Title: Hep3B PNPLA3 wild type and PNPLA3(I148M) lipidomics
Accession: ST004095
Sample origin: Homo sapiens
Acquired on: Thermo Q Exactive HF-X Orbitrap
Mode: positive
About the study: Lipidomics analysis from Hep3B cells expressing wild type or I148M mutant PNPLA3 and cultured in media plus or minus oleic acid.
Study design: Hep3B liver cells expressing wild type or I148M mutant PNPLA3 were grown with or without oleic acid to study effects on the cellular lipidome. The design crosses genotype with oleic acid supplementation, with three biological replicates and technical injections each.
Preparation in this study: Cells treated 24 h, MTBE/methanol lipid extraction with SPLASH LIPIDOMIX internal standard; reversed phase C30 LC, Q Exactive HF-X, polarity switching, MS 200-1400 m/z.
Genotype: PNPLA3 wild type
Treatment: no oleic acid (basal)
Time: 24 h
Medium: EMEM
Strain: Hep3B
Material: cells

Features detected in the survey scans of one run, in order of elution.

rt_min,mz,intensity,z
19.93,1695.448,9.2e5,-
19.93,408.368,9.2e5,-
19.93,330.264,8.2e5,-
19.93,637.624,8.0e5,-
19.93,313.143,7.8e5,-
19.95,984.877,6.9e6,-
19.95,1625.460,6.0e6,1
19.95,561.487,5.2e6,1
19.95,943.715,4.6e6,1
19.95,1663.475,4.1e6,1
19.95,1651.475,3.4e6,1
19.95,1739.506,2.8e6,1
19.95,214.390,2.6e6,-
19.95,1678.491,2.4e6,-
19.95,979.815,2.3e6,-
19.95,1630.414,1.6e6,1
19.95,829.727,1.5e6,-
19.95,914.648,1.5e6,-
19.95,1611.443,1.5e6,1
19.95,841.849,1.5e6,-
19.95,1642.417,1.1e6,1
19.95,1720.449,1.1e6,-
19.95,701.582,1.0e6,-
19.95,679.634,9.9e5,-
19.95,842.864,8.9e5,-
19.95,1027.911,8.8e5,-
19.95,1616.400,6.8e5,-
19.95,208.685,5.6e5,-
19.96,509.456,6.0e6,1
19.96,1599.445,5.1e6,1
19.96,1713.491,4.1e6,1
19.96,1637.462,3.3e6,1
19.96,829.668,2.8e6,1
19.96,700.606,1.9e6,-
19.96,964.827,1.6e6,-
19.96,802.057,1.4e6,-
19.96,815.504,1.4e6,-
19.96,1803.535,1.3e6,1
19.96,1027.850,1.2e6,-
19.96,1407.013,1.0e6,-
19.96,230.692,7.1e5,-
19.98,537.488,5.1e6,1
19.98,623.503,3.7e6,1
19.98,1687.474,3.5e6,1
19.98,1777.517,2.0e6,-
19.98,888.968,2.0e6,-
19.98,1573.426,2.0e6,1
19.98,904.672,1.7e6,-
19.98,1398.025,1.7e6,1
19.98,1726.490,1.7e6,-
19.98,246.101,1.2e6,-
19.98,905.690,1.2e6,-
19.98,553.509,1.0e6,-
19.98,889.960,1.0e6,-
19.98,224.189,9.3e5,-
19.98,639.582,8.9e5,-
19.98,717.613,8.9e5,-
19.98,202.181,8.5e5,-
19.98,290.269,7.8e5,-
19.98,969.886,6.5e5,-
19.99,917.698,6.2e6,1
19.99,952.795,5.0e6,1
19.99,787.678,4.9e6,1
19.99,985.879,2.9e6,1
19.99,879.735,2.7e6,-
19.99,838.746,2.5e6,1
19.99,962.817,1.6e6,-
19.99,1451.058,1.5e6,-
19.99,803.652,1.1e6,-
19.99,338.341,1.1e6,-
19.99,806.796,9.1e5,-
19.99,495.441,7.6e5,-
19.99,211.133,7.0e5,-
20.01,683.608,4.0e6,-
20.01,732.550,1.3e6,-
20.01,664.456,1.1e6,-
20.01,512.415,1.1e6,-
20.01,1448.041,8.7e5,-
20.02,891.739,2.4e6,-
20.02,1406.010,1.2e6,-
20.02,707.606,1.1e6,-
20.02,760.673,1.1e6,-
20.02,688.520,8.1e5,-
20.04,865.725,6.5e6,1
20.04,825.693,4.3e6,1
20.04,916.794,2.7e6,1
20.04,881.699,2.1e6,1
20.04,841.669,1.4e6,1
20.04,587.503,1.4e6,1
20.04,942.811,6.6e5,-
20.04,391.283,5.9e5,-
20.05,971.744,1.3e6,1
20.05,739.703,7.7e5,-
20.05,565.565,6.5e5,-
20.07,955.770,3.8e6,1
20.07,760.583,1.6e6,-
20.07,1006.844,1.4e6,1
20.07,1768.539,1.3e6,-
20.07,1476.070,1.2e6,-
20.07,218.211,7.7e5,-
20.07,1028.915,6.6e5,-
20.08,945.730,6.4e6,1
20.08,980.826,6.0e6,1
20.08,907.774,1.5e6,-
20.08,369.351,1.5e6,-
20.08,653.549,1.4e6,-
20.08,725.687,1.4e6,1
20.08,964.910,1.3e6,-
20.08,965.827,8.9e5,-
20.08,1743.530,8.4e5,-
20.08,1005.856,8.1e5,-
20.08,615.486,7.5e5,-
20.08,420.332,6.3e5,-
20.08,1721.468,5.4e5,-
20.10,668.616,2.1e6,-
20.10,966.849,2.0e6,-
20.10,584.473,1.5e6,-
20.10,271.151,8.7e5,-
20.10,537.535,8.1e5,-
20.10,747.662,7.5e5,-
20.10,231.093,7.2e5,-
20.10,204.098,7.2e5,-
20.10,628.499,7.2e5,-
20.10,231.196,5.7e5,-
20.10,231.202,5.6e5,-
20.11,919.714,6.9e6,1
20.11,940.831,2.9e6,1
20.11,684.612,2.3e6,-
20.11,939.811,1.9e6,-
20.11,878.781,1.6e6,-
20.11,419.315,1.4e6,-
20.11,217.104,1.2e6,-
20.11,1811.513,9.4e5,-
20.11,1011.912,8.9e5,-
20.11,452.394,7.8e5,-
20.11,527.435,7.2e5,-
20.13,1779.539,4.3e6,1
20.13,1805.555,2.9e6,1
20.13,899.892,1.9e6,-
20.13,1831.568,1.3e6,1
20.13,907.727,1.1e6,-
20.14,599.503,4.2e6,-
20.14,895.713,3.3e6,-
20.14,1753.522,2.9e6,-
20.14,651.534,1.2e6,-
20.14,224.698,9.5e5,-
20.15,930.810,3.7e6,1
20.15,855.735,3.7e6,-
20.15,625.518,2.4e6,-
20.15,1691.507,2.1e6,-
20.15,870.702,2.1e6,-
20.15,915.813,2.0e6,-
20.15,626.522,1.6e6,1
20.17,214.392,4.2e6,-
20.17,1677.490,2.1e6,-
20.18,1685.461,5.3e6,-
20.18,831.739,2.6e6,-
20.18,891.819,2.5e6,-
20.20,1658.446,5.2e6,1
20.20,849.226,2.2e6,-
20.22,212.188,2.9e6,-
20.22,212.194,2.6e6,-
20.22,205.936,2.3e6,-
20.22,212.439,1.9e6,-
20.23,841.582,5.1e6,-
20.23,856.050,5.0e6,-
20.23,843.684,3.8e6,-
20.23,857.064,3.4e6,-
20.23,205.685,3.2e6,-
20.23,205.690,3.1e6,-
20.23,842.575,2.8e6,-
20.23,825.718,2.4e6,-
20.24,816.884,4.5e6,-
20.24,803.355,3.4e6,-
20.24,790.202,3.2e6,-
20.26,1632.426,7.0e6,1
20.28,879.785,5.2e6,1
20.28,1606.413,4.3e6,1
20.28,302.791,2.2e6,-
20.28,313.321,1.8e6,-
20.29,214.388,6.1e6,-
20.29,853.768,3.1e6,-
20.29,495.440,2.5e6,-
20.29,857.759,2.1e6,-
20.31,218.698,1.8e6,-
20.31,1737.497,1.7e6,-
20.31,218.692,1.5e6,-
20.32,930.809,6.0e6,-
20.32,964.831,4.7e6,1
20.32,849.868,4.3e6,-
20.32,1755.532,2.0e6,1
20.33,880.743,6.8e6,1
20.33,869.699,6.5e6,1
20.33,1684.462,4.4e6,-
20.33,895.715,4.1e6,-
20.33,849.849,3.2e6,-
20.33,1710.476,2.6e6,1
20.33,1686.467,2.3e6,-
20.33,1730.526,1.5e6,-
20.33,384.325,1.2e6,-
